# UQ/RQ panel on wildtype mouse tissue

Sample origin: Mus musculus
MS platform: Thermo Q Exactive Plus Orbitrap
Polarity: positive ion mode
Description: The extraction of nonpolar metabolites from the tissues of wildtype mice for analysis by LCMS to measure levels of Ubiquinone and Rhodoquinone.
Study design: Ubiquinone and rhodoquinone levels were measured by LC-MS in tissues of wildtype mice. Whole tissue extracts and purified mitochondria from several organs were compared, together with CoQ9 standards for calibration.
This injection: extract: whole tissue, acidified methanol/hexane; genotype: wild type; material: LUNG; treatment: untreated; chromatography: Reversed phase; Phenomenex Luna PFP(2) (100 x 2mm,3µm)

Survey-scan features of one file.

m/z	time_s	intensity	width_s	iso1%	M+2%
758.577	271	3.5e5	5	62	-
705.528	271	2.4e5	5	59	-
915.706	271	1.6e5	8	-	-
925.692	271	1.2e5	36	-	-
763.524	271	8.7e4	5	-	-
777.557	271	8.5e4	8	-	-
853.719	271	8.2e4	6	49	-
634.542	271	8.1e4	5	49	-
771.608	271	8.1e4	8	-	-
689.490	271	7.2e4	9	-	-
765.499	271	7.0e4	5	-	-
937.733	272	3.3e5	8	48	-
941.713	272	2.8e5	4	62	48
962.778	272	1.8e5	2	-	-
607.391	272	1.4e5	3	46	-
811.590	272	1.1e5	4	-	-
745.565	272	9.7e4	5	-	-
957.696	272	9.5e4	4	-	-
839.661	272	9.3e4	7	-	-
969.720	272	9.1e4	6	-	-
783.587	272	8.9e4	3	-	-
712.580	272	7.6e4	4	-	-
812.513	272	7.5e4	6	-	-
652.448	272	7.3e4	2	-	-
719.548	272	1.4e5	5	61	-
784.565	272	9.2e4	4	-	-
773.574	272	8.6e4	6	77	-
700.576	273	2.8e5	4	48	-
714.587	273	1.8e5	4	-	-
715.600	273	1.2e5	6	-	-
772.603	274	1.3e5	5	-	-
624.606	274	9.5e4	7	53	-
939.807	275	1.5e5	4	-	-
961.816	275	1.2e5	3	66	-
639.338	275	9.2e4	58	-	-
647.465	275	3.0e5	3	40	-
643.365	275	1.6e5	97	30	-
687.389	275	1.4e5	4	24	-
631.622	275	1.3e5	8	-	-
892.713	275	9.4e4	4	-	-
855.647	275	7.8e4	45	-	-
626.590	276	1.0e5	6	-	-
644.596	276	1.0e5	6	26	-
922.761	277	9.6e4	5	-	-
916.738	277	7.9e4	3	-	-
924.272	279	1.6e5	2	90	81
623.387	280	8.4e5	3	41	-
724.505	280	2.2e5	3	43	-
696.475	280	1.7e5	2	-	-
679.448	280	1.3e5	5	-	-
872.730	280	8.6e4	4	-	-
632.643	280	1.9e5	13	-	-
833.584	280	1.1e5	6	-	-
949.661	280	8.9e4	11	-	-
649.431	280	8.0e4	17	-	-
898.727	280	7.4e4	6	-	-
708.511	281	5.3e6	6	49	13
736.543	281	2.2e6	4	49	14
750.522	281	7.4e5	6	52	34
607.392	281	6.2e5	3	42	9
762.558	281	3.7e5	4	51	27
807.405	281	1.7e5	3	60	-
975.773	281	1.5e5	4	67	-
732.939	281	1.4e5	3	96	-
892.699	281	1.4e5	6	-	-
722.512	281	1.4e5	6	47	-
663.455	282	2.2e7	4	47	12
680.481	282	7.3e6	4	46	11
685.435	282	2.4e6	3	46	12
701.410	282	2.0e6	3	45	18
836.570	282	2.5e5	4	66	20
792.603	282	2.4e5	2	67	-
726.461	282	2.0e5	6	58	-
812.708	282	1.5e5	5	-	-
663.688	282	1.4e5	4	47	-
663.219	282	1.4e5	4	50	-
731.512	282	1.3e5	4	-	-
797.377	282	1.2e5	3	78	48
806.402	282	9.9e4	3	-	-
766.378	282	8.1e4	3	46	-
774.564	282	8.1e4	6	-	-
813.693	282	7.4e4	6	-	-
801.612	282	7.3e4	138	-	-
835.570	282	1.7e5	60	-	-
791.544	282	1.5e5	76	-	-
775.568	282	1.5e5	44	-	-
819.599	282	1.3e5	54	-	-
834.681	282	1.1e5	7	-	-
757.451	282	1.1e5	94	-	-
967.645	282	9.4e4	30	67	-
861.607	282	9.1e4	6	-	-
814.649	282	8.8e4	41	-	-
880.590	282	7.9e4	60	-	-
820.593	282	7.8e4	17	-	-
796.538	282	7.5e4	18	-	-
631.639	283	1.2e5	6	-	-
892.723	286	9.3e4	2	-	-
668.598	287	2.0e5	3	49	12
646.614	287	1.0e6	4	47	13
628.604	287	9.0e5	4	45	-
666.643	287	1.1e5	5	43	-
631.621	288	1.2e5	10	-	-
752.509	288	9.1e4	10	-	-
683.381	288	7.4e4	7	-	-
602.591	289	2.4e5	7	-	-
620.600	289	2.3e5	5	47	13
871.735	290	7.1e4	20	-	-
611.600	291	1.3e5	17	-	-
621.430	291	1.0e5	6	-	-
647.460	293	7.3e4	4	-	-
998.288	294	7.5e4	3	73	-
665.454	295	1.0e5	2	-	-
621.445	295	1.0e5	3	-	-
660.615	295	8.0e4	4	44	15
634.621	296	1.1e5	6	44	-
647.466	297	1.7e5	5	51	-
750.406	297	1.5e5	3	-	-
616.600	297	1.4e5	10	32	-
701.513	297	8.5e4	3	-	-
814.648	297	7.5e4	18	-	-
683.363	297	7.4e4	7	-	-
752.403	297	7.1e4	4	-	-
610.186	298	2.4e6	4	60	44
631.115	298	4.2e5	4	56	54
881.659	301	1.3e5	42	75	-
939.746	301	1.3e5	44	62	-
611.355	301	9.1e4	98	-	-
649.445	301	6.9e4	8	-	-
648.631	301	1.5e6	6	47	12
630.620	301	1.5e6	7	44	-
685.392	301	9.0e5	94	39	15
936.715	301	1.4e5	129	-	-
670.611	301	1.3e5	8	48	13
951.677	301	1.3e5	38	-	-
615.622	301	1.3e5	26	-	-
731.421	301	1.1e5	94	28	-
752.509	301	1.1e5	68	-	-
665.461	301	1.1e5	43	-	-
621.431	301	9.9e4	12	33	-
709.497	301	9.4e4	6	-	-
865.693	301	9.3e4	14	-	-
949.669	301	9.1e4	22	-	-
605.524	301	9.0e4	17	25	-
619.431	301	8.4e4	15	-	-
926.700	301	7.8e4	38	-	-
792.545	301	7.6e4	23	-	-
683.382	301	7.2e4	79	-	-
905.650	303	8.4e4	5	78	-
610.621	303	4.3e5	6	40	-
638.661	303	9.0e4	15	-	-
622.616	304	4.8e5	5	47	-
604.604	304	4.0e5	6	46	15
841.694	305	1.0e5	43	-	-
941.732	305	9.3e4	44	-	-
644.598	305	8.1e4	6	45	-
647.462	305	7.0e4	2	-	-
793.689	306	5.0e5	4	59	-
708.616	306	7.0e4	3	48	-
615.619	309	7.5e4	2	-	-
651.649	309	8.0e4	5	-	-
888.775	309	7.6e4	11	-	-
914.761	310	7.4e4	5	-	-
865.692	311	7.8e4	9	-	-
942.751	314	7.0e4	11	-	-
636.632	314	2.1e5	6	47	-
618.620	314	1.9e5	7	41	16
621.443	317	9.0e4	32	-	-
684.205	319	1.6e6	4	66	53
705.134	319	2.4e5	4	63	59
647.463	319	7.6e4	10	-	-
687.397	320	1.1e5	6	-	-
890.802	320	9.8e4	12	-	-
631.552	320	1.3e5	10	-	-
951.687	320	1.1e5	23	-	-
871.731	320	1.0e5	28	46	-
866.710	320	1.0e5	25	-	-
731.543	320	8.8e4	99	-	-
887.702	320	8.5e4	7	-	-
967.646	320	8.3e4	13	-	-
843.723	320	7.6e4	9	51	-
963.690	320	7.5e4	13	61	-
709.498	320	7.3e4	13	-	-
943.735	320	7.3e4	11	71	-
799.569	320	6.9e4	49	-	-
615.576	321	6.1e5	11	44	9
821.723	321	2.1e5	4	-	-
918.720	321	1.0e5	4	-	-
891.692	322	2.1e5	6	-	-
892.712	322	1.7e5	9	-	-
628.380	322	9.6e4	6	47	13
638.658	323	1.0e5	15	51	-
914.759	323	8.3e4	4	-	-
650.646	323	1.3e6	6	48	11
632.637	323	1.0e6	7	45	14
672.627	323	1.1e5	7	44	11
989.701	323	9.1e4	8	75	41
862.758	323	8.3e4	9	54	-
888.784	325	1.0e5	9	-	-
612.610	327	7.4e5	137	46	-
939.703	327	2.3e5	7	58	-
